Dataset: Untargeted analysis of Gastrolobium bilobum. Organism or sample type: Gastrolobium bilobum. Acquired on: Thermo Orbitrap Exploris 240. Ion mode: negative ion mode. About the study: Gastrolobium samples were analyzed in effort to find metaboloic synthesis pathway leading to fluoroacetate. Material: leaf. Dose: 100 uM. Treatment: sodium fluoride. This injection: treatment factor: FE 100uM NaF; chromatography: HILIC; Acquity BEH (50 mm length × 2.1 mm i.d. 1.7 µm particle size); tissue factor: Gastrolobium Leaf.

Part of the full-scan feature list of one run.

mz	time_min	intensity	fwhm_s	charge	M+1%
236.9528	1.62	7.1e4	4	-	-
195.0510	1.62	5.6e4	5	-	-
238.8700	1.62	5.2e4	2	-	-
233.9299	1.63	5.6e5	6	-	-
183.9919	1.63	2.8e5	16	-	-
188.9415	1.63	2.2e5	6	-	-
269.0547	1.63	2.1e5	1	-	-
483.1278	1.63	1.8e5	1	-	-
68.9958	1.63	1.6e5	2	-	-
493.1563	1.63	1.4e5	1	-	-
177.9031	1.63	1.3e5	5	-	-
224.0510	1.63	1.3e5	1	-	-
510.1462	1.63	1.0e5	1	-	-
142.9818	1.63	1.0e5	4	-	-
591.2652	1.63	9.8e4	1	-	-
145.9236	1.63	9.6e4	2	-	-
157.9314	1.63	8.9e4	5	-	-
126.9050	1.63	7.6e4	10	-	-
248.9596	1.63	5.5e4	5	-	-
170.8332	1.63	4.8e5	6	-	-
194.9058	1.63	3.9e5	4	-	-
172.8303	1.63	3.2e5	6	-	-
300.0938	1.63	2.5e5	1	-	-
185.9474	1.63	1.2e5	7	-	-
156.0666	1.63	8.8e4	1	-	-
240.8709	1.63	7.0e4	3	-	-
176.8259	1.63	7.0e4	1	-	-
196.8531	1.63	5.9e4	2	-	-
351.0911	1.63	5.8e4	1	-	-
173.0045	1.63	5.5e4	9	-	-
144.9774	1.63	1.2e5	6	-	-
175.9418	1.63	1.0e5	3	-	-
226.0124	1.63	9.2e4	7	-	-
330.0467	1.63	8.3e4	2	-	-
283.1035	1.63	5.7e5	1	-	-
185.8657	1.63	2.1e5	1	-	-
141.8682	1.63	1.5e5	1	-	-
248.8872	1.63	1.1e5	2	-	-
174.9077	1.63	8.8e4	0	-	-
127.0261	1.63	8.8e4	1	-	-
238.8583	1.63	5.6e4	1	-	-
171.8315	1.64	5.5e5	1	-	-
315.8335	1.64	5.5e5	1	-	-
170.8708	1.64	5.4e5	1	-	-
317.8301	1.64	3.9e5	1	-	-
180.8996	1.64	3.0e5	7	-	-
215.8768	1.64	2.1e5	2	-	-
359.8771	1.64	2.0e5	1	-	-
173.8288	1.64	1.8e5	1	-	-
357.8805	1.64	1.7e5	1	-	-
165.8367	1.64	1.4e5	1	-	-
126.8811	1.64	1.2e5	1	-	-
68.0016	1.64	1.2e5	1	-	-
196.8770	1.64	8.6e4	1	-	-
128.8781	1.64	8.6e4	4	-	-
323.9007	1.64	6.1e4	2	-	-
267.8478	1.64	6.1e5	1	-	-
265.8862	1.64	2.5e5	1	-	-
319.8267	1.64	1.6e5	1	-	-
192.9001	1.64	1.2e5	1	-	-
259.8971	1.64	1.1e5	1	-	-
257.9155	1.64	1.7e5	1	-	-
223.8393	1.64	1.4e5	1	-	-
295.8737	1.64	1.2e5	1	-	-
183.8346	1.65	5.5e5	1	-	-
184.8685	1.65	3.2e5	2	-	-
163.8468	1.65	6.5e5	1	-	-
221.9029	1.65	6.0e5	2	-	-
211.8310	1.65	4.0e5	1	-	-
125.8732	1.65	3.7e5	1	-	-
116.9285	1.65	3.4e5	5	-	-
223.9001	1.65	2.4e5	1	-	-
177.8448	1.65	1.6e5	1	-	-
72.9431	1.65	2.6e5	1	-	-
94.9251	1.66	5.2e5	1	-	-
70.9461	1.66	3.4e5	2	-	-
202.8024	1.66	6.3e5	2	-	-
170.8481	1.66	5.0e5	2	-	-
196.8770	1.66	4.7e5	1	-	-
287.8110	1.66	4.3e5	1	-	-
227.0580	1.66	6.3e5	2	-	-
335.7966	1.66	4.7e5	1	-	-
142.9729	1.66	3.0e5	1	-	-
120.0316	1.66	2.2e5	4	-	-
140.9759	1.67	3.8e5	1	-	-
134.8653	1.67	5.9e5	1	-	-
136.8917	1.67	4.8e5	1	-	-
208.9344	1.67	3.7e5	1	-	-
333.7995	1.67	3.7e5	1	-	-
191.8165	1.67	3.1e5	1	-	-
297.8228	1.67	3.1e5	1	-	-
220.8537	1.67	5.7e5	2	-	-
184.8772	1.67	3.4e5	1	-	-
110.8990	1.68	6.5e5	1	-	-
227.0538	1.68	4.7e5	1	-	-
222.8506	1.68	4.1e5	1	-	-
177.8368	1.68	4.0e5	1	-	-
223.8396	1.68	4.1e5	1	-	-
120.9279	1.68	2.5e5	1	-	-
173.9261	1.68	2.0e5	1	-	-
118.9308	1.68	4.5e5	1	-	-
90.9996	1.69	4.1e5	0	-	-
287.0441	1.69	4.1e5	1	-	-
266.9501	1.69	5.8e4	2	-	-
844.6304	1.70	5.5e4	1	-	-
548.7664	1.70	4.3e5	2	1	12
632.7277	1.70	1.5e5	2	-	-
300.8784	1.70	5.9e4	1	-	-
634.7263	1.70	9.9e4	2	-	-
843.6306	1.70	6.4e4	1	-	-
384.8404	1.70	6.4e4	1	-	-
800.6506	1.70	6.0e4	2	-	-
758.6705	1.70	5.4e4	1	-	-
842.6304	1.70	5.2e4	1	-	-
801.6502	1.71	8.8e4	1	1	61
716.6892	1.71	8.5e4	1	-	-
718.6873	1.71	5.7e4	1	-	-
68.0016	1.71	9.6e4	4	-	-
479.1406	1.72	1.7e5	1	1	24
93.0206	1.72	1.3e5	3	-	-
456.7739	1.72	7.5e4	1	-	-
370.8148	1.72	1.5e5	1	-	-
288.0838	1.72	1.5e5	1	-	-
454.7761	1.72	1.2e5	1	-	-
98.9068	1.72	9.6e4	1	-	-
223.7982	1.72	7.2e4	1	-	-
242.0783	1.72	1.2e5	1	-	-
372.8126	1.72	8.3e4	2	-	-
462.1649	1.73	1.5e5	1	1	23
448.8310	1.73	1.0e5	2	-	-
442.8127	1.73	6.6e4	3	-	-
89.0244	1.74	5.9e5	1	-	-
100.9335	1.74	3.5e5	1	-	-
287.9916	1.74	9.6e4	1	-	-
203.0224	1.74	4.0e5	1	-	-
156.0667	1.74	1.1e5	1	-	-
270.8797	1.74	8.9e4	4	-	-
272.0177	1.74	8.5e4	1	-	-
249.0953	1.74	2.0e5	1	-	-
553.1567	1.74	7.3e4	1	-	-
239.0666	1.74	7.0e4	1	-	-
323.1184	1.74	5.7e4	1	-	-
101.9338	1.74	5.6e4	5	-	-
279.0834	1.74	4.5e5	1	1	15
144.9235	1.74	4.3e5	5	-	-
547.1666	1.74	5.8e4	1	-	-
327.1296	1.74	5.7e4	1	-	-
89.0244	1.74	6.2e5	1	-	-
243.0623	1.74	5.4e5	1	1	12
133.0506	1.74	4.7e5	1	-	-
143.0462	1.74	2.3e5	1	-	-
218.0306	1.74	1.8e5	1	-	-
347.0709	1.74	1.6e5	1	-	-
226.9963	1.74	1.4e5	1	-	-
385.1353	1.74	1.4e5	1	-	-
165.0226	1.74	1.1e5	2	-	-
160.8421	1.74	8.0e4	3	-	-
276.0177	1.74	6.8e4	1	-	-
197.0667	1.75	4.1e5	1	1	6
421.1353	1.75	3.6e5	1	1	21
151.0612	1.75	2.1e5	1	-	-
296.0735	1.75	1.8e5	1	-	-
187.0379	1.75	1.7e5	1	-	-
68.9957	1.75	1.6e5	2	-	-
195.0511	1.75	1.4e5	4	-	-
411.1065	1.75	1.2e5	1	-	-
145.9236	1.75	7.0e4	3	-	-
375.1296	1.75	5.6e4	1	-	-
354.8410	1.75	9.4e4	4	-	-
142.0510	1.75	6.6e4	1	-	-
162.8391	1.75	9.0e4	3	-	-
189.0349	1.75	5.9e4	1	-	-
327.1086	1.75	5.5e4	1	-	-
180.8996	1.75	1.5e5	7	-	-
170.8709	1.75	9.4e4	5	-	-
182.8967	1.76	5.8e4	6	-	-
416.8099	1.76	5.6e4	4	-	-
182.9778	1.76	6.2e4	1	-	-
438.8024	1.76	5.7e4	3	-	-
89.0244	1.76	5.3e5	1	-	-
226.8012	1.76	7.5e4	2	-	-
280.9084	1.76	2.7e5	4	-	-
310.1145	1.76	1.6e5	1	-	-
358.8512	1.76	1.1e5	4	-	-
172.8679	1.76	6.5e4	4	-	-
364.8698	1.77	1.7e5	4	-	-
157.8719	1.77	1.1e5	2	-	-
341.0878	1.77	1.3e5	1	-	-
338.8670	1.77	7.8e4	4	-	-
282.9064	1.77	6.0e4	2	-	-
184.9928	1.77	5.7e4	6	-	-
235.9261	1.77	2.7e5	14	-	-
426.8387	1.77	9.8e4	5	-	-
432.8572	1.77	9.5e4	3	-	-
235.0724	1.77	7.1e4	1	-	-
348.8959	1.77	1.6e5	5	-	-
274.8900	1.77	7.3e4	6	-	-
227.0598	1.78	6.0e4	2	-	-
196.9470	1.78	1.7e5	5	-	-
68.9957	1.78	1.5e5	2	-	-
87.0200	1.78	7.4e4	1	-	-
104.9539	1.78	7.1e4	5	-	-
89.0244	1.78	6.5e5	1	1	5
93.0206	1.78	1.3e5	1	-	-
366.0459	1.78	1.2e5	1	-	-
185.0222	1.78	8.1e4	5	-	-
167.0657	1.79	2.6e5	1	-	-
350.0719	1.79	1.3e5	1	-	-
276.0174	1.79	1.2e5	1	-	-
318.0611	1.79	8.0e4	1	-	-
434.0332	1.79	7.6e4	1	-	-
329.0877	1.79	6.0e4	1	-	-
146.0346	1.79	5.5e4	7	-	-
187.9418	1.79	3.0e5	4	-	-
165.0589	1.79	1.1e5	1	-	-
328.0899	1.79	1.1e5	1	-	-
318.1459	1.79	9.0e4	1	-	-
317.0209	1.79	8.3e4	1	-	-
237.0251	1.79	8.0e4	1	-	-
163.0523	1.79	7.5e4	1	-	-
187.0976	1.79	7.5e4	4	-	-
196.9943	1.79	6.8e4	4	-	-
356.0987	1.79	2.1e5	1	1	22
233.9299	1.79	1.1e5	1	-	-
325.1073	1.79	1.1e5	1	-	-
233.9362	1.79	5.9e4	1	-	-
160.0615	1.79	1.9e5	1	-	-
242.9998	1.79	7.2e4	2	-	-
245.9842	1.79	6.4e4	7	-	-
197.0666	1.80	4.1e5	1	-	-
187.0379	1.80	3.4e5	1	-	-
151.0612	1.80	3.3e5	1	-	-
194.9058	1.80	1.9e5	4	-	-
120.0316	1.80	1.5e5	1	-	-
189.0350	1.80	1.3e5	1	-	-
391.1249	1.80	1.0e5	1	-	-
265.0540	1.80	7.6e4	1	-	-
381.0961	1.80	6.5e4	1	-	-
235.9537	1.80	5.7e4	6	-	-
208.9346	1.80	2.1e5	6	-	-
342.8773	1.80	1.6e5	5	-	-
138.8601	1.80	1.4e5	6	-	-
389.1121	1.80	1.3e5	1	-	-
416.8832	1.80	1.1e5	2	-	-
254.9056	1.80	8.4e4	1	-	-
154.9474	1.80	5.3e4	8	-	-
264.9345	1.80	3.2e5	4	-	-
192.9288	1.80	6.5e4	4	-	-
273.8912	1.80	5.3e4	6	-	-
116.9285	1.80	2.0e5	9	-	-
443.1195	1.81	2.2e5	1	-	-
410.8647	1.81	1.7e5	2	-	-
310.1145	1.81	6.6e4	2	-	-
322.8931	1.81	6.1e4	3	-	-
484.8707	1.81	5.5e4	3	-	-
220.0826	1.81	6.5e5	1	1	12
119.0350	1.81	3.5e5	1	-	-
533.1511	1.81	2.7e5	1	1	25
384.0726	1.81	1.2e5	1	-	-
296.9815	1.81	1.2e5	11	-	-
601.1382	1.81	6.5e4	1	-	-
354.1407	1.81	6.2e4	1	-	-
525.1199	1.81	5.9e4	1	-	-
250.9816	1.81	5.9e4	2	-	-
330.1195	1.81	3.2e5	1	1	22
260.0631	1.81	1.1e5	1	-	-
550.1411	1.81	5.7e4	1	-	-
523.1225	1.82	1.7e5	1	-	-
210.9314	1.82	1.2e5	3	-	-
210.9692	1.82	1.1e5	4	-	-
376.1248	1.82	8.3e4	1	-	-
513.0337	1.82	7.4e4	2	-	-
368.0931	1.82	5.6e4	1	-	-
118.9925	1.82	4.3e5	8	-	-
435.0909	1.82	3.8e5	1	1	21
226.9964	1.82	3.2e5	2	-	-
229.9372	1.82	1.6e5	2	-	-
366.0961	1.82	1.6e5	1	-	-
503.0785	1.82	1.2e5	1	-	-
305.0128	1.82	1.1e5	1	-	-
393.1151	1.82	8.4e4	1	-	-
176.9494	1.82	8.0e4	3	-	-
210.9833	1.82	7.5e4	9	-	-
451.0650	1.82	7.1e4	1	-	-
190.8883	1.82	5.5e4	2	-	-
519.0526	1.82	5.4e4	2	-	-
444.1123	1.82	5.3e4	1	-	-
142.9818	1.82	2.5e5	5	-	-
142.9987	1.82	5.6e4	2	-	-
230.9983	1.82	5.2e4	4	-	-
208.9858	1.82	1.4e5	3	-	-
355.1244	1.82	7.3e4	1	-	-
227.0773	1.82	6.2e4	1	-	-
217.0483	1.82	5.7e4	1	-	-
227.0584	1.83	7.8e4	2	-	-
163.0612	1.83	7.1e4	2	-	-
160.0074	1.83	2.3e5	1	-	-
68.9957	1.83	2.2e5	6	-	-
294.9824	1.83	5.7e4	8	-	-
182.0459	1.83	2.6e5	1	-	-
129.0194	1.83	1.8e5	2	-	-
99.0088	1.83	1.2e5	3	-	-
191.0197	1.83	1.2e5	5	-	-
549.0842	1.83	9.0e4	1	-	-
300.0811	1.83	5.8e4	1	-	-
174.0170	1.83	5.3e4	1	-	-
481.0964	1.83	4.9e5	1	1	20
188.0564	1.83	1.6e5	1	-	-
497.0705	1.83	1.0e5	2	-	-
220.9597	1.83	9.7e4	7	-	-
204.0336	1.83	7.5e4	1	-	-
254.0155	1.83	6.2e4	4	-	-
155.0098	1.84	2.2e5	1	-	-
335.0542	1.84	2.0e5	2	-	-
258.0745	1.84	1.6e5	1	-	-
367.0642	1.84	8.8e4	2	-	-
362.0729	1.84	7.4e4	2	-	-
337.0511	1.84	7.4e4	1	-	-
260.0720	1.84	5.2e4	1	-	-
299.0774	1.84	3.0e5	1	-	-
174.9541	1.84	1.1e5	3	-	-
202.0742	1.84	7.9e4	3	-	-
330.1043	1.84	4.3e5	1	1	23
289.0596	1.84	3.9e5	1	1	14
219.0775	1.84	1.9e5	1	-	-
268.1040	1.84	1.1e5	1	-	-
174.0772	1.84	1.0e5	2	-	-
222.0983	1.84	9.8e4	2	-	-
267.1085	1.84	9.5e4	1	-	-
182.9781	1.84	6.1e4	2	-	-
236.8304	1.84	5.4e4	9	-	-
381.1016	1.84	5.7e5	1	1	17
355.1036	1.84	2.8e5	1	1	18
316.0787	1.84	1.7e5	1	-	-
431.0984	1.84	8.6e4	1	-	-
367.0761	1.84	7.9e4	1	-	-
423.0911	1.84	7.1e4	1	-	-
278.9303	1.84	5.9e4	4	-	-
218.9634	1.85	5.7e5	8	-	-
163.0248	1.85	7.2e4	4	-	-
269.0878	1.85	3.4e5	1	1	12
144.9774	1.85	3.1e5	9	-	-
331.0801	1.85	2.3e5	1	-	-
409.0965	1.85	1.6e5	1	-	-
295.1035	1.85	1.4e5	1	-	-
358.0993	1.85	1.4e5	1	-	-
393.0805	1.85	8.0e4	1	-	-
371.0985	1.85	5.7e4	3	-	-
172.9579	1.85	4.9e5	8	-	-
341.1090	1.85	4.2e5	1	1	13
325.0930	1.85	3.5e5	1	1	18
98.9719	1.85	2.4e5	8	-	-
375.0932	1.85	1.4e5	1	-	-
259.0591	1.85	1.4e5	1	1	19
194.9886	1.85	1.1e5	7	-	-
333.0773	1.85	7.9e4	1	-	-
397.0754	1.85	7.1e4	1	-	-
329.0879	1.85	2.0e5	1	-	-
184.9843	1.85	5.5e4	4	-	-
223.9086	1.86	5.6e4	5	-	-
286.9508	1.86	7.9e4	3	-	-
232.7639	1.86	6.8e4	2	-	-
146.9660	1.86	2.1e5	3	-	-
316.8746	1.86	7.8e4	4	-	-
248.8871	1.86	7.3e4	2	-	-
207.0662	1.86	5.2e4	1	-	-
315.0723	1.86	4.4e5	1	-	-
197.9632	1.86	1.4e5	3	-	-
181.0718	1.86	8.1e4	2	-	-
383.0597	1.86	7.9e4	1	-	-
236.0889	1.86	7.3e4	1	-	-
166.9937	1.86	5.4e4	9	-	-
155.8742	1.87	2.2e5	3	-	-
157.8719	1.87	1.3e5	3	-	-
224.8034	1.87	1.3e5	3	-	-
238.9318	1.87	1.1e5	4	-	-
226.8012	1.87	8.3e4	3	-	-
219.9629	1.87	6.4e4	6	-	-
371.1194	1.87	5.3e4	1	-	-
384.8621	1.87	8.8e4	4	-	-
335.8910	1.87	7.5e4	3	-	-
162.0683	1.87	2.9e5	1	-	-
396.0328	1.87	9.4e4	1	-	-
478.8519	1.87	8.3e4	4	-	-
173.9575	1.87	6.2e4	8	-	-
230.0557	1.87	5.5e4	1	-	-
159.8693	1.87	5.4e4	2	-	-
328.0454	1.87	4.3e5	1	1	11
208.0616	1.87	1.1e5	1	-	-
138.8602	1.87	1.5e5	5	-	-
374.9067	1.87	6.7e4	4	-	-
236.8305	1.87	6.1e4	5	-	-
371.9011	1.87	5.3e4	2	-	-
125.8999	1.87	5.2e4	5	-	-
332.9220	1.88	2.8e5	5	-	-
174.9554	1.88	6.7e4	2	-	-
306.9192	1.88	9.2e4	4	-	-
112.0153	1.88	6.7e4	13	-	-
93.0078	1.88	5.1e5	1	-	-
242.0518	1.88	2.9e5	4	-	-
